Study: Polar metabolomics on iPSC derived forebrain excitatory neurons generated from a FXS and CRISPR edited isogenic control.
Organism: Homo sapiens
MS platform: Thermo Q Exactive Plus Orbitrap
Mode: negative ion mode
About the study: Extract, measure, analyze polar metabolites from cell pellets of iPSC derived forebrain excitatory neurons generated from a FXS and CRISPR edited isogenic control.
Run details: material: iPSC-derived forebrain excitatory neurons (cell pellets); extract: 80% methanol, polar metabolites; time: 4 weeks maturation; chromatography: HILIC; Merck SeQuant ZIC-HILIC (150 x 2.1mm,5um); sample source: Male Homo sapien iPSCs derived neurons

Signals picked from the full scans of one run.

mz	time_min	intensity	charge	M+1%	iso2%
109.003	4.72	5.4e4	-	-	-
148.070	4.72	4.4e4	-	-	-
171.030	4.72	4.3e4	-	-	-
153.066	4.72	4.3e4	-	-	-
199.098	4.72	3.9e4	-	-	-
84.950	4.74	1.8e5	-	-	-
95.979	4.74	5.8e4	-	-	-
71.012	4.74	4.8e4	-	-	-
94.037	4.74	4.7e4	-	-	-
106.048	4.77	4.8e4	-	-	-
163.050	4.77	4.3e4	-	-	-
141.020	4.77	4.1e4	-	-	-
117.019	4.79	1.8e5	-	-	-
106.043	4.79	5.3e4	-	-	-
149.071	4.79	4.9e4	-	-	-
221.067	4.79	3.7e4	-	-	-
92.013	4.79	3.6e4	-	-	-
99.055	4.79	3.6e4	-	-	-
83.032	4.79	3.6e4	-	-	-
151.014	4.79	3.5e4	-	-	-
190.036	4.81	5.2e4	-	-	-
137.940	4.81	3.4e4	-	-	-
112.050	4.84	2.1e5	-	-	-
78.958	4.84	5.5e4	-	-	-
405.165	4.84	4.2e4	1	14	-
254.080	4.84	3.6e4	-	-	-
130.050	4.86	1.4e5	-	-	-
210.088	4.86	9.0e4	-	-	-
170.081	4.86	3.8e4	-	-	-
235.073	4.87	8.4e4	-	-	-
181.050	4.89	1.9e5	-	-	-
142.050	4.89	1.0e5	-	-	-
166.017	4.89	9.3e4	-	-	-
139.014	4.89	6.0e4	-	-	-
174.055	4.89	5.9e4	-	-	-
154.025	4.89	4.1e4	-	-	-
222.078	4.91	1.0e5	-	-	-
314.101	4.91	4.7e4	-	-	-
271.131	4.91	4.0e4	-	-	-
223.109	4.91	3.7e4	-	-	-
